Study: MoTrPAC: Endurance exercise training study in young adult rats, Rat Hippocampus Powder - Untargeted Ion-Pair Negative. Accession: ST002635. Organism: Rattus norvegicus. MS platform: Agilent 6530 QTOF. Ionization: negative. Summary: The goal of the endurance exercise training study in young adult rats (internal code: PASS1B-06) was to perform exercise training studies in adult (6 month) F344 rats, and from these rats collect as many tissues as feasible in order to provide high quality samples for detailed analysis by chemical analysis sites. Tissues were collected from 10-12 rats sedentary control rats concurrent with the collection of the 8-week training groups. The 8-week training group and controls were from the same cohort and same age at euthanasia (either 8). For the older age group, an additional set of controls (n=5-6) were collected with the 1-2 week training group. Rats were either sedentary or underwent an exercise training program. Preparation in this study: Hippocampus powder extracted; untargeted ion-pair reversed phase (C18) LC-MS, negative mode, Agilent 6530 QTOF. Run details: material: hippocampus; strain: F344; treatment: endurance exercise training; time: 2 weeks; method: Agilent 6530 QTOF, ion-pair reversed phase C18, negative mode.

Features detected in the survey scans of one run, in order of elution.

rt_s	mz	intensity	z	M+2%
108	375.135	2.2e3	-	-
108	111.020	2.0e3	-	-
108	477.066	1.9e3	-	-
108	415.031	1.3e3	-	-
108	647.992	1.3e3	-	-
108	406.008	1.1e3	-	-
108	559.069	1.1e3	-	-
109	470.039	1.8e3	-	-
109	552.042	1.4e3	-	-
109	469.033	1.4e3	-	-
109	395.063	1.3e3	-	-
109	61.989	1.3e3	-	-
109	581.974	1.2e3	-	-
109	387.030	1.1e3	-	-
109	577.038	1.0e3	-	-
109	568.018	1.0e3	-	-
110	230.047	4.0e3	-	-
110	233.022	1.6e3	-	-
110	490.007	1.2e3	-	-
110	401.987	1.2e3	-	-
110	496.957	1.0e3	-	-
111	388.037	2.2e3	-	-
111	488.012	1.6e3	-	-
111	570.011	1.4e3	-	-
111	646.003	1.1e3	-	-
111	132.924	1.0e3	-	-
112	565.993	1.2e3	-	-
112	222.081	1.1e3	-	-
113	143.991	1.9e3	-	-
113	546.023	1.3e3	-	-
113	486.007	1.1e3	-	-
113	632.958	1.1e3	-	-
114	141.017	3.1e3	-	-
114	463.013	2.5e3	1	-
114	538.999	2.0e3	-	-
114	146.966	1.6e3	-	-
114	674.936	1.2e3	-	-
114	576.939	1.1e3	-	-
114	422.997	1.1e3	-	-
114	560.984	1.1e3	-	-
115	392.965	1.2e3	-	-
115	982.019	1.1e3	-	-
116	217.004	2.7e3	-	-
116	381.010	2.4e3	-	-
116	234.974	1.9e3	-	-
116	299.006	1.7e3	-	-
116	545.015	1.4e3	-	-
116	398.982	1.2e3	-	-
116	482.982	1.2e3	-	-
116	672.937	1.0e3	-	-
117	474.969	2.0e3	-	-
117	562.989	1.6e3	-	-
117	580.985	1.6e3	-	-
117	516.955	1.5e3	-	-
117	505.000	1.4e3	-	-
117	456.996	1.4e3	-	-
118	638.973	1.8e3	-	-
118	250.972	1.6e3	-	-
118	427.018	1.4e3	-	-
118	498.980	1.4e3	-	-
118	736.950	1.1e3	-	-
118	408.960	1.0e3	-	-
119	414.977	1.8e3	-	-
119	561.004	1.4e3	-	-
119	476.965	1.0e3	-	-
120	621.004	1.8e3	-	-
120	574.954	1.7e3	-	-
120	532.931	1.2e3	-	-
120	636.984	1.1e3	-	-
120	616.942	1.0e3	-	-
121	496.977	2.1e3	-	-
121	374.992	2.0e3	-	-
121	293.051	1.4e3	-	-
121	533.039	1.3e3	-	-
121	578.969	1.1e3	-	-
122	490.964	2.0e3	-	-
122	479.005	2.0e3	-	-
122	572.965	1.6e3	-	-
122	315.003	1.4e3	-	-
122	598.959	1.2e3	-	-
123	135.032	4.5e3	-	-
123	397.006	3.4e3	-	-
123	216.854	2.0e3	-	-
123	321.019	1.5e3	-	-
123	508.940	1.4e3	-	-
124	539.004	1.6e3	-	-
124	558.964	1.3e3	-	-
124	510.934	1.2e3	-	-
124	627.017	1.1e3	-	-
125	480.986	2.1e3	-	-
125	592.939	1.6e3	-	-
125	658.946	1.1e3	-	-
126	556.971	2.8e3	-	-
128	420.061	1.9e3	-	-
130	580.164	1.5e3	-	-
131	180.067	4.6e3	-	-
131	333.143	2.8e3	-	-
131	383.122	2.4e3	-	-
131	409.129	2.2e3	-	-
131	612.185	1.5e3	-	-
131	236.004	1.3e3	-	-
131	573.132	1.2e3	-	-
131	442.040	1.0e3	-	-
132	491.133	2.3e3	1	-
132	486.222	1.9e3	-	-
132	480.202	1.5e3	-	-
132	530.187	1.5e3	-	-
132	662.177	1.3e3	-	-
132	250.952	1.3e3	-	-
133	562.206	1.9e3	-	-
133	497.151	1.6e3	-	-
133	415.148	1.5e3	-	-
134	513.120	1.3e3	-	-
134	509.104	1.1e3	-	-
134	528.077	1.1e3	-	-
135	549.050	1.1e3	-	-
137	546.040	1.8e3	-	-
137	539.003	1.4e3	-	-
137	550.061	1.2e3	-	-
137	381.010	1.2e3	-	-
137	982.021	1.0e3	-	-
138	534.087	2.2e3	-	-
138	628.041	1.9e3	-	-
138	456.994	1.4e3	-	-
138	558.076	1.1e3	-	-
138	152.029	1.1e3	-	-
138	638.977	1.0e3	-	-
139	424.136	2.8e3	-	-
139	552.058	1.9e3	-	-
139	458.103	1.5e3	-	-
139	616.089	1.5e3	-	-
139	528.071	1.4e3	-	-
139	540.104	1.3e3	-	-
139	634.063	1.2e3	-	-
139	464.036	1.2e3	-	-
139	630.038	1.1e3	-	-
139	1040.033	1.1e3	-	-
140	370.080	3.0e3	-	-
140	470.057	2.1e3	-	-
140	535.109	1.1e3	-	-
140	539.128	1.1e3	-	-
141	523.157	2.9e3	1	-
141	605.159	2.2e3	-	-
141	600.250	2.1e3	-	-
141	623.133	2.1e3	-	-
141	376.099	1.4e3	-	-
141	659.140	1.3e3	-	-
141	606.179	1.3e3	-	-
141	688.186	1.3e3	-	-
141	617.112	1.3e3	-	-
141	713.222	1.2e3	-	-
141	571.192	1.2e3	-	-
141	705.135	1.2e3	-	-
141	776.207	1.2e3	-	-
141	371.188	1.1e3	-	-
141	606.265	1.0e3	-	-
142	430.224	3.6e3	1	-
142	529.178	2.9e3	-	-
142	567.191	2.8e3	-	-
142	452.083	2.3e3	-	-
142	595.339	2.0e3	-	-
142	662.188	1.9e3	-	-
142	676.232	1.8e3	-	-
142	132.924	1.8e3	-	-
142	288.077	1.7e3	-	-
142	707.204	1.6e3	-	-
142	601.267	1.6e3	-	-
142	855.367	1.5e3	-	-
142	576.157	1.5e3	-	-
142	784.294	1.5e3	-	-
142	725.176	1.4e3	-	-
142	377.121	1.4e3	-	-
142	465.146	1.4e3	-	-
142	645.169	1.3e3	-	-
142	747.308	1.3e3	-	-
142	682.254	1.3e3	-	-
142	653.202	1.2e3	-	-
142	492.096	1.2e3	-	-
142	547.149	1.1e3	-	-
142	700.226	1.1e3	-	-
142	802.270	1.1e3	-	-
143	436.242	4.7e3	-	-
143	518.245	4.5e3	-	-
143	365.170	3.8e3	-	-
143	441.154	3.7e3	-	-
143	447.172	3.5e3	-	-
143	430.077	3.4e3	-	-
143	702.294	3.4e3	-	-
143	289.184	3.1e3	-	-
143	512.226	2.9e3	1	-
143	442.262	2.6e3	-	-
143	555.236	2.5e3	-	-
143	696.273	2.4e3	-	-
143	714.246	2.4e3	-	-
143	530.198	2.3e3	-	-
143	558.161	2.3e3	-	-
143	565.178	2.1e3	-	-
143	560.148	2.1e3	-	-
143	649.193	2.0e3	-	-
143	665.303	2.0e3	-	-
